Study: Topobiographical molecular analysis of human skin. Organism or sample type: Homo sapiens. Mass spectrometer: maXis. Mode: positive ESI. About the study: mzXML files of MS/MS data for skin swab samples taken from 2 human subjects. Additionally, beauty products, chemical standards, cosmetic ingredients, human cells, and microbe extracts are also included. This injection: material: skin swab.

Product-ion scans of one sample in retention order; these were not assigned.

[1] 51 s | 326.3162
pic 285.278 / 100; pic 267.270 / 31; pic 303.288 / 24; pic 268.267 / 16; pic 286.284 / 16; pic 111.120 / 10; pic 95.088 / 8; pic 125.102 / 7; pic 125.131 / 7; pic 287.292 / 7
pic 310.131 / 7; pic 123.122 / 7; pic 127.142 / 7; pic 299.101 / 7; pic 264.895 / 7; pic 302.241 / 7; pic 305.927 / 7; pic 151.154 / 6; pic 177.159 / 6; pic 294.900 / 6
pic 311.179 / 6; pic 109.102 / 5

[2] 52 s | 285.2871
pic 201.183 / 100; pic 153.128 / 98; pic 139.112 / 78; pic 117.090 / 76; pic 159.138 / 73; pic 135.114 / 71; pic 230.220 / 69; pic 187.172 / 65; pic 256.256 / 59; pic 181.161 / 57
pic 265.251 / 55; pic 125.097 / 51; pic 103.077 / 49; pic 111.082 / 49; pic 97.103 / 47; pic 131.105 / 47; pic 195.172 / 47; pic 201.217 / 47; pic 201.863 / 47; pic 127.107 / 45
pic 139.147 / 45; pic 173.153 / 45

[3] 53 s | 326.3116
pic 285.278 / 100; pic 303.288 / 28; pic 267.267 / 18; pic 286.280 / 17; pic 249.256 / 13; pic 109.100 / 11; pic 304.290 / 10; pic 247.244 / 8; pic 287.285 / 7; pic 97.102 / 6
pic 113.133 / 6; pic 149.135 / 6; pic 195.168 / 6; pic 219.208 / 6; pic 229.224 / 5; pic 268.265 / 5; pic 285.341 / 5; pic 103.076 / 5; pic 111.116 / 5; pic 283.038 / 5
pic 117.089 / 5; pic 214.996 / 5

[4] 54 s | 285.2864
pic 103.076 / 100; pic 187.166 / 94; pic 139.111 / 80; pic 109.102 / 73; pic 229.214 / 72; pic 125.094 / 66; pic 145.120 / 66; pic 149.132 / 64; pic 135.117 / 62; pic 107.086 / 61
pic 129.088 / 61; pic 167.141 / 61; pic 173.153 / 61; pic 243.232 / 61; pic 97.100 / 56; pic 215.199 / 56; pic 201.183 / 55; pic 115.073 / 52; pic 159.139 / 52; pic 163.147 / 52
pic 265.244 / 48; pic 121.100 / 45

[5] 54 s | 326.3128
pic 285.278 / 100; pic 286.282 / 29; pic 109.102 / 20; pic 267.267 / 15; pic 97.102 / 14; pic 303.289 / 14; pic 304.289 / 12; pic 173.154 / 10; pic 249.254 / 10; pic 103.074 / 8
pic 209.142 / 8; pic 238.872 / 7; pic 287.073 / 7; pic 165.165 / 7; pic 188.172 / 7; pic 127.149 / 7; pic 137.132 / 7; pic 149.127 / 7; pic 145.122 / 6; pic 187.172 / 6
pic 247.250 / 6; pic 268.275 / 6

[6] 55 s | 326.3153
pic 285.278 / 100; pic 303.285 / 26; pic 286.280 / 19; pic 267.266 / 13; pic 268.272 / 8; pic 123.116 / 5; pic 131.106 / 5; pic 118.092 / 4; pic 304.295 / 4; pic 215.201 / 4
pic 95.085 / 3; pic 163.147 / 3; pic 164.157 / 3; pic 126.098 / 3; pic 153.129 / 3; pic 159.145 / 3; pic 145.120 / 3; pic 173.149 / 3; pic 103.074 / 2; pic 117.094 / 2
pic 201.184 / 2; pic 257.250 / 2

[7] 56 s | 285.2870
pic 103.075 / 100; pic 209.190 / 58; pic 247.244 / 52; pic 215.200 / 49; pic 149.131 / 45; pic 265.251 / 43; pic 173.154 / 42; pic 139.112 / 39; pic 201.184 / 37; pic 95.086 / 34
pic 143.109 / 34; pic 97.105 / 32; pic 101.060 / 32; pic 229.215 / 31; pic 117.088 / 30; pic 125.097 / 30; pic 131.105 / 29; pic 163.147 / 25; pic 145.122 / 23; pic 159.135 / 22
pic 191.180 / 22; pic 216.211 / 22

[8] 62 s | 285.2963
pic 117.091 / 100; pic 187.166 / 100; pic 139.112 / 87; pic 163.143 / 81; pic 135.119 / 75; pic 167.145 / 68; pic 181.157 / 61; pic 195.175 / 61; pic 159.142 / 57; pic 283.153 / 55
pic 125.096 / 54; pic 209.187 / 51; pic 153.126 / 45; pic 215.197 / 45; pic 125.128 / 41; pic 191.184 / 39; pic 145.118 / 38; pic 149.134 / 38; pic 111.081 / 35; pic 154.128 / 35
pic 173.146 / 35; pic 214.180 / 35

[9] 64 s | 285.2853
pic 103.074 / 100; pic 191.175 / 56; pic 195.171 / 47; pic 201.184 / 45; pic 139.109 / 44; pic 117.091 / 43; pic 159.137 / 36; pic 145.119 / 35; pic 131.111 / 34; pic 243.232 / 33
pic 149.130 / 32; pic 135.115 / 30; pic 109.099 / 30; pic 187.170 / 28; pic 216.201 / 28; pic 173.152 / 24; pic 106.086 / 23; pic 96.094 / 22; pic 97.068 / 22; pic 111.081 / 22
pic 123.117 / 22; pic 141.119 / 22

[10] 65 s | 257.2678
pic 103.074 / 100; pic 117.090 / 91; pic 201.181 / 44; pic 121.101 / 42; pic 125.095 / 37; pic 149.134 / 36; pic 153.129 / 34; pic 113.090 / 30; pic 191.177 / 30; pic 198.933 / 27
pic 124.118 / 26; pic 95.084 / 25; pic 99.079 / 24; pic 126.100 / 24; pic 111.120 / 22; pic 131.007 / 22; pic 145.120 / 22; pic 163.150 / 22; pic 167.140 / 22; pic 177.169 / 22
pic 107.068 / 21; pic 109.100 / 21

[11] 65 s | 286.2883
pic 103.074 / 100; pic 247.238 / 34; pic 117.092 / 30; pic 153.130 / 30; pic 201.180 / 29; pic 233.203 / 26; pic 195.178 / 25; pic 125.095 / 24; pic 265.244 / 24; pic 248.242 / 22
pic 163.152 / 21; pic 167.143 / 21; pic 135.121 / 20; pic 146.124 / 20; pic 243.240 / 20; pic 145.123 / 19; pic 149.132 / 19; pic 206.196 / 19; pic 229.216 / 19; pic 187.165 / 18
pic 238.221 / 18; pic 109.103 / 17

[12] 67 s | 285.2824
pic 121.099 / 100; pic 159.138 / 94; pic 139.107 / 64; pic 97.100 / 59; pic 117.091 / 59; pic 247.243 / 58; pic 201.187 / 56; pic 103.075 / 55; pic 167.142 / 55; pic 223.206 / 52
pic 265.253 / 52; pic 173.154 / 49; pic 151.153 / 42; pic 215.203 / 41; pic 131.102 / 38; pic 97.062 / 36; pic 242.887 / 36; pic 197.045 / 35; pic 225.209 / 35; pic 107.087 / 33
pic 109.101 / 33; pic 179.176 / 33

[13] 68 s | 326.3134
pic 285.277 / 100; pic 286.280 / 32; pic 303.289 / 29; pic 267.269 / 12; pic 304.295 / 8; pic 265.247 / 7; pic 268.272 / 7; pic 125.137 / 6; pic 111.116 / 5; pic 181.183 / 5
pic 95.085 / 5; pic 103.074 / 5; pic 111.080 / 5; pic 153.125 / 5; pic 109.100 / 5; pic 115.077 / 5; pic 191.167 / 5; pic 200.082 / 5; pic 264.902 / 5; pic 123.115 / 5
pic 153.162 / 5; pic 199.166 / 5

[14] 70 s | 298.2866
pic 257.247 / 100; pic 275.257 / 19; pic 258.252 / 16; pic 239.234 / 9; pic 109.099 / 8; pic 137.130 / 7; pic 103.077 / 7; pic 221.223 / 6; pic 276.259 / 5; pic 240.239 / 4
pic 259.256 / 4; pic 215.198 / 4; pic 135.110 / 3; pic 257.209 / 3; pic 107.087 / 3; pic 136.119 / 3; pic 222.227 / 3; pic 237.225 / 3; pic 256.877 / 3; pic 128.149 / 3
pic 133.084 / 3; pic 179.144 / 3

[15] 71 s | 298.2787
pic 257.247 / 100; pic 258.249 / 31; pic 275.255 / 21; pic 240.238 / 9; pic 259.249 / 9; pic 239.236 / 7; pic 123.115 / 6; pic 201.184 / 5; pic 177.160 / 5; pic 222.233 / 5
pic 137.135 / 5; pic 140.107 / 5; pic 141.164 / 5; pic 163.132 / 5; pic 177.935 / 5; pic 257.287 / 5; pic 279.224 / 5; pic 142.008 / 4; pic 111.078 / 4; pic 111.118 / 4
pic 126.133 / 4; pic 149.129 / 4

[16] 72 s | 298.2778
pic 257.247 / 100; pic 258.248 / 22; pic 275.255 / 22; pic 239.238 / 15; pic 240.241 / 15; pic 117.095 / 10; pic 137.129 / 9; pic 109.101 / 8; pic 219.202 / 8; pic 113.094 / 8
pic 239.087 / 8; pic 145.122 / 7; pic 123.110 / 7; pic 151.149 / 7; pic 229.207 / 7; pic 121.098 / 7; pic 131.107 / 7; pic 182.964 / 7; pic 191.167 / 7; pic 213.009 / 7
pic 265.245 / 7; pic 103.074 / 6

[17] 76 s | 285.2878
pic 135.116 / 100; pic 201.184 / 88; pic 117.090 / 87; pic 111.115 / 84; pic 139.111 / 81; pic 103.074 / 78; pic 153.129 / 59; pic 109.100 / 58; pic 187.165 / 56; pic 125.097 / 55
pic 159.137 / 53; pic 265.251 / 50; pic 215.198 / 48; pic 137.133 / 44; pic 247.243 / 41; pic 115.074 / 40; pic 121.101 / 40; pic 149.131 / 40; pic 205.188 / 40; pic 107.086 / 38
pic 177.167 / 38; pic 181.159 / 38

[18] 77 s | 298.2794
pic 257.246 / 100; pic 275.258 / 29; pic 258.249 / 26; pic 239.236 / 18; pic 95.085 / 9; pic 276.259 / 8; pic 240.240 / 8; pic 123.115 / 6; pic 195.171 / 6; pic 153.125 / 6
pic 275.034 / 6; pic 149.061 / 5; pic 169.120 / 5; pic 255.166 / 5; pic 126.098 / 5; pic 178.163 / 5; pic 255.229 / 5; pic 127.050 / 5; pic 220.080 / 5; pic 263.238 / 5
pic 139.149 / 4; pic 159.137 / 4

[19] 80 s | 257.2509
pic 103.074 / 100; pic 117.089 / 72; pic 101.056 / 56; pic 159.138 / 54; pic 201.187 / 52; pic 139.107 / 50; pic 187.170 / 46; pic 97.100 / 42; pic 135.117 / 36; pic 215.198 / 32
pic 145.121 / 31; pic 163.147 / 29; pic 241.244 / 28; pic 97.989 / 26; pic 143.108 / 26; pic 193.127 / 25; pic 95.087 / 24; pic 149.131 / 23; pic 121.097 / 22; pic 173.151 / 22
pic 179.027 / 22; pic 96.086 / 21

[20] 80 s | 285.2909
pic 135.116 / 100; pic 121.103 / 86; pic 149.132 / 86; pic 159.137 / 84; pic 111.117 / 81; pic 103.076 / 77; pic 261.240 / 72; pic 209.193 / 70; pic 197.036 / 65; pic 243.234 / 65
pic 129.092 / 63; pic 107.087 / 60; pic 117.088 / 60; pic 191.172 / 60; pic 131.107 / 58; pic 154.127 / 58; pic 205.181 / 58; pic 171.133 / 56; pic 173.154 / 56; pic 187.168 / 54
pic 161.114 / 51; pic 248.255 / 51

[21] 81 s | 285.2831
pic 187.171 / 100; pic 173.155 / 99; pic 125.094 / 75; pic 209.188 / 64; pic 201.180 / 63; pic 139.112 / 61; pic 229.214 / 61; pic 103.076 / 60; pic 247.239 / 60; pic 283.148 / 59
pic 123.116 / 51; pic 163.142 / 48; pic 97.061 / 47; pic 135.114 / 45; pic 95.083 / 44; pic 149.130 / 44; pic 97.101 / 43; pic 215.199 / 43; pic 109.102 / 41; pic 153.125 / 41
pic 115.077 / 40; pic 265.250 / 39

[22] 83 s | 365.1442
pic 167.068 / 100; pic 267.266 / 76; pic 123.049 / 48; pic 347.286 / 44; pic 212.824 / 41; pic 339.949 / 41; pic 306.073 / 39; pic 258.083 / 37; pic 289.172 / 35; pic 243.108 / 33

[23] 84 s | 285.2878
pic 103.074 / 100; pic 173.152 / 97; pic 121.101 / 90; pic 167.143 / 87; pic 135.114 / 85; pic 159.137 / 85; pic 229.217 / 82; pic 195.171 / 80; pic 201.185 / 80; pic 101.059 / 78
pic 177.158 / 75; pic 247.240 / 75; pic 117.091 / 72; pic 145.121 / 72; pic 137.135 / 70; pic 139.109 / 70; pic 243.235 / 67; pic 109.104 / 63; pic 209.189 / 62; pic 215.198 / 62
pic 187.171 / 57; pic 97.099 / 53

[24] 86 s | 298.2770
pic 257.248 / 100; pic 258.250 / 25; pic 275.256 / 21; pic 239.234 / 19; pic 137.134 / 8; pic 221.220 / 8; pic 109.101 / 6; pic 187.168 / 5; pic 123.113 / 5; pic 103.075 / 5
pic 240.236 / 5; pic 111.113 / 5; pic 81.926 / 4; pic 135.080 / 4; pic 135.123 / 4; pic 201.194 / 4; pic 257.138 / 4; pic 105.033 / 4; pic 133.063 / 4; pic 173.154 / 4
pic 175.978 / 4; pic 177.164 / 4

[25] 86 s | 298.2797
pic 257.246 / 100; pic 239.234 / 22; pic 275.256 / 19; pic 258.250 / 12; pic 173.154 / 7; pic 110.099 / 6; pic 111.122 / 5; pic 177.122 / 5; pic 131.105 / 5; pic 159.137 / 5
pic 103.075 / 4; pic 109.102 / 4; pic 240.239 / 4; pic 117.089 / 4; pic 163.145 / 4; pic 209.185 / 4; pic 220.198 / 4; pic 123.114 / 4; pic 182.160 / 4; pic 210.195 / 4
pic 270.935 / 4; pic 112.084 / 4

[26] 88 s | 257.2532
pic 117.089 / 100; pic 103.074 / 64; pic 145.122 / 57; pic 195.176 / 52; pic 163.074 / 51; pic 173.149 / 46; pic 131.105 / 44; pic 231.939 / 44; pic 139.076 / 33; pic 196.180 / 33
pic 111.080 / 32; pic 115.075 / 32; pic 139.107 / 31; pic 146.123 / 31; pic 147.102 / 30; pic 109.102 / 28; pic 217.029 / 28; pic 97.103 / 27; pic 219.211 / 27; pic 235.050 / 27
pic 95.087 / 26; pic 107.083 / 26

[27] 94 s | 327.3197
pic 285.277 / 100; pic 303.288 / 27; pic 286.282 / 26; pic 267.267 / 16; pic 97.103 / 16; pic 268.269 / 10; pic 215.200 / 9; pic 167.140 / 9; pic 123.120 / 8; pic 95.089 / 7
pic 287.285 / 7; pic 168.142 / 6; pic 247.234 / 6; pic 131.115 / 6; pic 170.060 / 5; pic 187.167 / 5; pic 201.187 / 5; pic 137.130 / 5; pic 269.298 / 5; pic 281.922 / 5
pic 111.078 / 5; pic 157.114 / 5

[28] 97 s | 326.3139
pic 285.278 / 100; pic 303.288 / 31; pic 286.280 / 20; pic 267.267 / 16; pic 304.290 / 9; pic 103.080 / 9; pic 268.270 / 6; pic 215.200 / 6; pic 265.251 / 6; pic 109.101 / 5
pic 145.120 / 5; pic 137.132 / 5; pic 187.165 / 4; pic 157.127 / 4; pic 303.248 / 3; pic 97.102 / 3; pic 131.108 / 3; pic 156.189 / 3; pic 113.135 / 3; pic 125.119 / 3
pic 135.121 / 3; pic 141.166 / 3

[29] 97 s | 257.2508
pic 103.074 / 100; pic 135.117 / 53; pic 117.091 / 51; pic 89.063 / 48; pic 153.124 / 48; pic 164.149 / 45; pic 201.180 / 45; pic 99.083 / 44; pic 149.131 / 40; pic 219.210 / 37
pic 167.143 / 34; pic 213.918 / 34; pic 145.124 / 33; pic 202.188 / 33; pic 99.041 / 31; pic 139.111 / 31; pic 215.203 / 27; pic 107.083 / 26; pic 118.091 / 26; pic 163.132 / 26
pic 95.079 / 24; pic 115.007 / 24

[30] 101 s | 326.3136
pic 285.279 / 100; pic 286.281 / 26; pic 303.290 / 26; pic 267.267 / 22; pic 304.294 / 13; pic 123.117 / 12; pic 171.096 / 12; pic 268.270 / 11; pic 249.252 / 11; pic 264.921 / 9
pic 243.234 / 8; pic 117.091 / 8; pic 230.221 / 8; pic 309.047 / 7; pic 287.282 / 7; pic 179.178 / 6; pic 109.097 / 6; pic 111.080 / 6; pic 191.175 / 6; pic 237.884 / 6
pic 229.214 / 6; pic 285.086 / 5

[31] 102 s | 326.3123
pic 285.277 / 100; pic 286.282 / 26; pic 303.288 / 25; pic 267.269 / 10; pic 123.118 / 10; pic 111.116 / 7; pic 247.232 / 6; pic 139.114 / 6; pic 268.270 / 6; pic 249.257 / 5
pic 193.195 / 5; pic 153.124 / 5; pic 304.289 / 5; pic 159.137 / 5; pic 287.288 / 5; pic 265.246 / 4; pic 243.231 / 4; pic 117.092 / 4; pic 95.089 / 3; pic 187.169 / 3
pic 101.059 / 3; pic 267.324 / 3

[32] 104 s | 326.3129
pic 285.278 / 100; pic 286.279 / 28; pic 303.287 / 25; pic 267.266 / 15; pic 159.139 / 10; pic 201.186 / 9; pic 248.249 / 9; pic 109.100 / 8; pic 185.170 / 8; pic 287.286 / 7
pic 195.179 / 6; pic 250.257 / 6; pic 219.188 / 5; pic 103.075 / 5; pic 111.120 / 5; pic 117.091 / 5; pic 151.039 / 5; pic 191.164 / 5; pic 289.189 / 5; pic 112.117 / 5
pic 166.163 / 5; pic 177.160 / 5

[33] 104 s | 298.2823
pic 257.246 / 100; pic 275.257 / 29; pic 239.237 / 15; pic 258.250 / 15; pic 163.145 / 7; pic 97.101 / 7; pic 171.104 / 7; pic 203.011 / 7; pic 123.119 / 6; pic 276.261 / 6
pic 95.087 / 6; pic 165.152 / 6; pic 221.226 / 6; pic 131.107 / 5; pic 178.166 / 5; pic 280.965 / 5; pic 103.072 / 5; pic 109.101 / 5; pic 135.114 / 5; pic 139.015 / 5
pic 155.184 / 5; pic 125.095 / 4

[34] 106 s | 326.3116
pic 285.279 / 100; pic 267.267 / 70; pic 286.284 / 35; pic 268.270 / 27; pic 303.288 / 25; pic 283.268 / 14; pic 171.099 / 10; pic 179.069 / 8; pic 214.186 / 8; pic 117.089 / 7
pic 97.102 / 7; pic 199.871 / 7; pic 303.220 / 6; pic 192.958 / 6; pic 91.053 / 6; pic 155.179 / 6; pic 163.144 / 5; pic 123.114 / 5; pic 304.296 / 5

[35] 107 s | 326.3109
pic 285.277 / 100; pic 303.288 / 25; pic 286.281 / 20; pic 267.269 / 19; pic 304.288 / 13; pic 103.074 / 10; pic 109.101 / 8; pic 97.102 / 8; pic 123.117 / 7; pic 287.279 / 6
pic 101.059 / 6; pic 163.148 / 5; pic 137.121 / 5; pic 268.267 / 5; pic 283.260 / 5; pic 121.116 / 4; pic 135.121 / 4; pic 165.160 / 4; pic 225.887 / 4; pic 95.091 / 4
pic 177.163 / 4; pic 117.092 / 4

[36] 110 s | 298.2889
pic 257.247 / 100; pic 275.257 / 32; pic 239.236 / 27; pic 258.249 / 20; pic 103.074 / 14; pic 221.226 / 10; pic 277.261 / 9; pic 109.102 / 8; pic 287.730 / 8; pic 124.121 / 6
pic 131.105 / 6; pic 296.223 / 6; pic 95.085 / 6; pic 145.122 / 6; pic 211.156 / 6; pic 238.222 / 5; pic 149.139 / 5; pic 149.120 / 5; pic 111.116 / 5; pic 159.139 / 5
pic 240.236 / 4; pic 276.260 / 4

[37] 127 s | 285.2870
pic 163.150 / 100; pic 111.081 / 98; pic 103.075 / 93; pic 283.152 / 86; pic 121.101 / 83; pic 247.245 / 72; pic 265.245 / 72; pic 187.169 / 69; pic 215.197 / 65; pic 283.261 / 64
pic 130.087 / 47; pic 95.085 / 45; pic 127.113 / 45; pic 237.225 / 45; pic 243.232 / 45; pic 94.074 / 43; pic 153.133 / 43; pic 173.154 / 41; pic 205.183 / 40; pic 219.191 / 40
pic 233.203 / 40; pic 137.156 / 38

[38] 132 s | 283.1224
pic 111.081 / 100; pic 187.167 / 88; pic 153.125 / 81; pic 247.243 / 81; pic 265.145 / 69; pic 281.136 / 69; pic 125.057 / 62; pic 160.061 / 62; pic 185.162 / 62; pic 135.104 / 60
pic 109.100 / 57; pic 227.078 / 57; pic 281.005 / 57; pic 125.096 / 55; pic 245.223 / 55; pic 103.073 / 52; pic 107.083 / 52; pic 123.115 / 52; pic 145.123 / 52; pic 265.258 / 52
pic 111.119 / 50; pic 128.983 / 50

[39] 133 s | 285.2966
pic 283.145 / 100; pic 283.110 / 77; pic 201.186 / 74; pic 95.093 / 72; pic 115.073 / 72; pic 145.122 / 69; pic 250.906 / 69; pic 103.074 / 64; pic 157.119 / 62; pic 195.177 / 62
pic 208.975 / 62; pic 177.171 / 59; pic 159.133 / 56; pic 173.154 / 56; pic 241.105 / 56; pic 247.227 / 56; pic 125.093 / 54; pic 193.047 / 54; pic 266.987 / 54; pic 127.039 / 51
pic 139.111 / 51; pic 182.980 / 51

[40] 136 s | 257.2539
pic 103.075 / 100; pic 201.183 / 61; pic 111.080 / 60; pic 97.098 / 41; pic 165.089 / 40; pic 173.153 / 40; pic 97.063 / 39; pic 107.085 / 36; pic 153.129 / 36; pic 187.167 / 34
pic 139.110 / 33; pic 145.121 / 31; pic 111.122 / 30; pic 109.106 / 26; pic 159.139 / 25; pic 219.186 / 25; pic 185.154 / 23; pic 215.106 / 23; pic 240.226 / 23; pic 121.070 / 22
pic 121.100 / 22; pic 193.052 / 22

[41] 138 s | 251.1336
pic 109.100 / 100; pic 249.107 / 84; pic 217.076 / 69; pic 170.013 / 53; pic 177.087 / 53; pic 233.070 / 53; pic 240.072 / 53; pic 105.033 / 51; pic 151.981 / 51; pic 175.117 / 49
pic 163.107 / 47; pic 235.208 / 47; pic 133.100 / 44; pic 117.054 / 42; pic 123.115 / 42; pic 135.038 / 42; pic 217.044 / 42; pic 221.034 / 42; pic 233.966 / 42

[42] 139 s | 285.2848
pic 201.186 / 100; pic 111.078 / 80; pic 265.250 / 76; pic 103.074 / 75; pic 229.212 / 75; pic 149.133 / 67; pic 173.154 / 67; pic 131.109 / 62; pic 163.144 / 60; pic 283.151 / 58
pic 283.121 / 56; pic 205.201 / 51; pic 117.091 / 47; pic 96.088 / 45; pic 145.121 / 45; pic 164.142 / 45; pic 123.117 / 44; pic 243.241 / 44; pic 247.237 / 44; pic 95.089 / 42
pic 97.066 / 42; pic 213.114 / 42

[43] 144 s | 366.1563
pic 152.047 / 100; pic 297.045 / 96; pic 299.011 / 96; pic 281.138 / 91; pic 283.155 / 87; pic 347.090 / 87; pic 300.991 / 83; pic 324.197 / 83; pic 328.190 / 83

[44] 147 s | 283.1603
pic 281.134 / 100; pic 103.075 / 84; pic 139.108 / 67; pic 115.075 / 64; pic 149.132 / 64; pic 247.241 / 59; pic 101.062 / 58; pic 181.156 / 57; pic 153.126 / 55; pic 173.150 / 52
pic 229.217 / 51; pic 145.120 / 48; pic 117.092 / 42; pic 227.075 / 42; pic 248.250 / 42; pic 159.094 / 41; pic 251.082 / 36; pic 111.119 / 35; pic 129.091 / 33; pic 209.123 / 33
pic 97.063 / 32; pic 121.097 / 32

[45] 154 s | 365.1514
pic 363.259 / 100; pic 223.057 / 80; pic 244.109 / 80; pic 129.069 / 74; pic 127.115 / 66; pic 363.200 / 63; pic 209.087 / 57; pic 261.978 / 57; pic 325.875 / 54; pic 341.255 / 54
pic 234.131 / 51

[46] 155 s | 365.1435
pic 234.121 / 100; pic 279.025 / 62; pic 181.051 / 59; pic 223.087 / 59; pic 262.983 / 56; pic 121.098 / 54; pic 201.112 / 54; pic 257.081 / 54; pic 304.159 / 54; pic 307.026 / 54
pic 362.208 / 54; pic 363.204 / 51; pic 163.071 / 49; pic 280.036 / 49

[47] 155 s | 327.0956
pic 285.278 / 100; pic 303.289 / 46; pic 267.267 / 26; pic 286.281 / 24; pic 325.155 / 13; pic 175.039 / 9; pic 109.102 / 9; pic 228.951 / 8; pic 267.234 / 7; pic 123.115 / 6
pic 187.110 / 6; pic 201.188 / 6; pic 268.271 / 6; pic 107.085 / 6; pic 113.128 / 6; pic 169.193 / 6; pic 253.216 / 6; pic 277.159 / 6; pic 137.132 / 6; pic 143.045 / 6
pic 145.122 / 6; pic 147.042 / 6

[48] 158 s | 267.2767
pic 249.111 / 100; pic 265.100 / 43; pic 265.137 / 42; pic 95.085 / 41; pic 187.074 / 32; pic 107.050 / 24; pic 205.083 / 24; pic 207.131 / 24; pic 249.257 / 22; pic 145.076 / 21
pic 172.086 / 21; pic 217.088 / 21; pic 129.071 / 20; pic 159.978 / 20; pic 250.114 / 20; pic 128.059 / 19; pic 159.074 / 19; pic 185.108 / 19; pic 247.125 / 19; pic 247.157 / 19
pic 111.115 / 18; pic 122.067 / 18

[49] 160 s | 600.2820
pic 249.111 / 100; pic 267.121 / 32; pic 250.114 / 19; pic 159.077 / 11; pic 204.080 / 10; pic 251.123 / 9; pic 268.132 / 8; pic 189.092 / 7; pic 187.072 / 7; pic 190.066 / 5
pic 214.955 / 5; pic 184.076 / 5; pic 221.075 / 5; pic 161.095 / 5; pic 107.050 / 5; pic 192.081 / 5; pic 147.073 / 4; pic 167.040 / 4; pic 171.075 / 4; pic 178.060 / 4
pic 190.091 / 4; pic 204.115 / 4

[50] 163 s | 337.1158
pic 279.992 / 100; pic 289.067 / 100; pic 154.079 / 96; pic 249.142 / 92; pic 327.093 / 84; pic 335.180 / 68

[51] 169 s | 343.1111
pic 181.049 / 100; pic 163.073 / 41; pic 325.089 / 16; pic 199.061 / 14; pic 127.037 / 11; pic 252.056 / 9; pic 97.027 / 9; pic 105.035 / 9; pic 155.068 / 8; pic 164.077 / 7
pic 341.269 / 7; pic 153.088 / 7; pic 152.074 / 6; pic 326.098 / 6; pic 200.067 / 6; pic 110.037 / 6; pic 157.075 / 6; pic 205.116 / 6; pic 123.049 / 5; pic 228.993 / 5
pic 97.063 / 5; pic 103.060 / 5

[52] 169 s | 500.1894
pic 181.048 / 100; pic 343.099 / 17; pic 182.049 / 14; pic 344.096 / 13; pic 199.057 / 10; pic 325.088 / 10; pic 219.912 / 8; pic 227.072 / 8; pic 295.071 / 7; pic 127.034 / 7
pic 145.050 / 7; pic 137.055 / 7; pic 160.986 / 7; pic 180.082 / 7; pic 237.114 / 7; pic 256.017 / 7; pic 305.986 / 7; pic 369.093 / 7; pic 207.062 / 6; pic 337.105 / 6
pic 359.248 / 5

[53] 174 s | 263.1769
pic 182.105 / 100; pic 227.163 / 21; pic 201.076 / 12; pic 232.042 / 9; pic 235.060 / 8; pic 217.051 / 8; pic 145.016 / 8; pic 237.103 / 8; pic 175.061 / 7; pic 129.023 / 7
pic 155.075 / 7; pic 184.108 / 7; pic 261.132 / 7; pic 191.035 / 6; pic 132.063 / 6; pic 205.084 / 6; pic 243.121 / 6; pic 119.053 / 6; pic 167.140 / 6; pic 171.106 / 6
pic 187.111 / 5; pic 219.090 / 5

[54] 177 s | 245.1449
pic 171.101 / 100; pic 125.096 / 83; pic 189.111 / 37; pic 227.128 / 22; pic 97.100 / 22; pic 228.132 / 19; pic 219.086 / 17; pic 237.099 / 16; pic 149.050 / 16; pic 185.115 / 16
pic 105.005 / 15; pic 170.102 / 15; pic 201.047 / 15; pic 187.015 / 14; pic 111.084 / 14; pic 135.077 / 13; pic 207.139 / 13; pic 141.093 / 12; pic 175.064 / 12; pic 181.107 / 12
pic 195.129 / 12; pic 210.986 / 12

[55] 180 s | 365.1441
pic 347.184 / 100; pic 278.285 / 87; pic 344.259 / 87; pic 345.263 / 87; pic 235.064 / 80; pic 305.138 / 77; pic 195.102 / 70; pic 153.096 / 63; pic 173.099 / 63; pic 236.137 / 60
pic 360.249 / 60; pic 363.167 / 60; pic 243.101 / 53

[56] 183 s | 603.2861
pic 415.162 / 100; pic 227.057 / 35; pic 416.166 / 24; pic 245.071 / 19; pic 209.048 / 17; pic 263.080 / 11; pic 153.022 / 9; pic 417.169 / 8; pic 433.175 / 6; pic 264.082 / 6
pic 207.064 / 6; pic 395.204 / 5; pic 345.200 / 4; pic 545.107 / 4; pic 416.338 / 4; pic 383.360 / 4; pic 243.020 / 4; pic 334.000 / 4; pic 393.176 / 4; pic 432.508 / 4
pic 192.056 / 3; pic 235.096 / 3

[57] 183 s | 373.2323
pic 211.168 / 100; pic 193.158 / 28; pic 185.113 / 27; pic 109.101 / 20; pic 175.147 / 20; pic 212.170 / 20; pic 133.100 / 12; pic 135.114 / 12; pic 149.131 / 11; pic 107.085 / 10
pic 137.095 / 10; pic 187.074 / 8; pic 123.084 / 7; pic 185.972 / 7; pic 143.967 / 7; pic 145.050 / 7; pic 151.144 / 7; pic 94.901 / 7; pic 109.061 / 7; pic 121.100 / 6
pic 136.121 / 6; pic 257.087 / 6

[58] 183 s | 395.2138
pic 211.092 / 100; pic 393.186 / 73; pic 213.076 / 53; pic 263.085 / 53; pic 350.837 / 53; pic 365.150 / 51; pic 319.134 / 49; pic 323.142 / 49; pic 206.117 / 47; pic 381.176 / 47
pic 121.100 / 42; pic 171.114 / 42; pic 190.064 / 42; pic 211.168 / 42; pic 223.075 / 42; pic 344.262 / 42; pic 393.119 / 36

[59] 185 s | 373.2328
pic 211.168 / 100; pic 193.158 / 46; pic 109.101 / 26; pic 212.168 / 12; pic 185.113 / 10; pic 135.116 / 10; pic 119.084 / 9; pic 149.059 / 9; pic 213.173 / 9; pic 107.086 / 8
pic 268.089 / 7; pic 155.043 / 6; pic 124.081 / 6; pic 183.909 / 6; pic 186.116 / 6; pic 209.081 / 6; pic 161.061 / 6; pic 165.055 / 6; pic 319.085 / 6; pic 313.076 / 5
pic 322.175 / 5; pic 355.156 / 5

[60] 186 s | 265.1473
pic 209.117 / 100; pic 249.146 / 91; pic 205.084 / 75; pic 263.122 / 61; pic 191.109 / 51; pic 208.989 / 42; pic 221.117 / 40; pic 156.062 / 39; pic 219.096 / 39; pic 155.058 / 37
pic 115.054 / 35; pic 231.141 / 35; pic 244.964 / 35; pic 99.043 / 33; pic 107.044 / 33; pic 137.135 / 33; pic 168.059 / 33; pic 190.075 / 33; pic 218.085 / 33; pic 109.099 / 30
